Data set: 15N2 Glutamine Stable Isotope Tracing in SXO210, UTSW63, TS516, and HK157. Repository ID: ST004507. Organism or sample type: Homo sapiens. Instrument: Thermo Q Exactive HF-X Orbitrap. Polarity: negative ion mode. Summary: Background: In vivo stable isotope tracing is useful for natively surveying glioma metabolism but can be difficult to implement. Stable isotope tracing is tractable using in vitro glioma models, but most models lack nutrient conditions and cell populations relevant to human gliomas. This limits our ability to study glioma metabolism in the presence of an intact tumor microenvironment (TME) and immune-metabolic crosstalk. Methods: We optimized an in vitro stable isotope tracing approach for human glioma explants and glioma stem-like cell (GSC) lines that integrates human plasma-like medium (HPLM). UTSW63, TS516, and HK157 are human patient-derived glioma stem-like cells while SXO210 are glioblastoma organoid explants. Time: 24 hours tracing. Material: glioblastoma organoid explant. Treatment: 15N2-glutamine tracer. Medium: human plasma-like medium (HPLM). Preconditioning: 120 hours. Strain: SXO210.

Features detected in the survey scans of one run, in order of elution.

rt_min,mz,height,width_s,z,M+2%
12.21,194.957,2.7e5,24,-,-
12.21,274.888,1.4e5,57,-,-
12.21,135.045,8.6e4,38,-,-
12.21,299.002,5.7e4,21,-,-
12.23,351.861,2.1e5,62,-,-
12.23,225.210,2.0e5,23,-,-
12.23,116.931,1.6e5,16,-,-
12.23,165.005,1.4e5,21,-,-
12.23,266.949,7.4e4,33,-,-
12.23,286.912,5.4e4,12,-,-
12.25,118.927,4.6e5,37,-,-
12.25,316.890,1.5e5,18,-,-
12.25,347.003,1.4e5,9,-,-
12.25,147.030,5.6e4,32,-,-
12.25,298.932,5.4e4,20,-,-
12.27,166.054,6.0e5,185,1,9
12.27,112.999,2.6e5,5,-,-
12.27,116.952,2.5e5,20,-,-
12.27,121.026,1.3e5,10,-,-
12.27,217.854,1.2e5,22,-,-
12.27,115.921,6.9e4,20,-,-
12.27,185.082,5.8e4,31,-,-
12.27,123.009,5.6e4,30,-,-
12.27,470.895,5.3e4,14,-,-
12.29,114.934,9.2e5,38,-,-
12.29,294.831,6.4e5,14,1,-
12.29,265.945,3.4e5,30,-,-
12.29,135.895,2.7e5,14,-,-
12.29,116.905,2.6e5,15,-,-
12.29,176.895,2.5e5,25,-,-
12.29,262.950,2.2e5,18,-,-
12.31,165.015,8.3e5,22,-,-
12.31,350.861,7.5e5,58,-,-
12.31,216.854,6.3e5,22,-,-
12.31,136.892,6.1e5,30,-,-
12.31,428.838,1.2e5,16,-,-
12.31,132.900,1.1e5,35,-,-
12.31,137.892,1.1e5,13,-,-
12.31,161.046,7.9e4,24,-,-
12.31,372.809,7.4e4,28,-,-
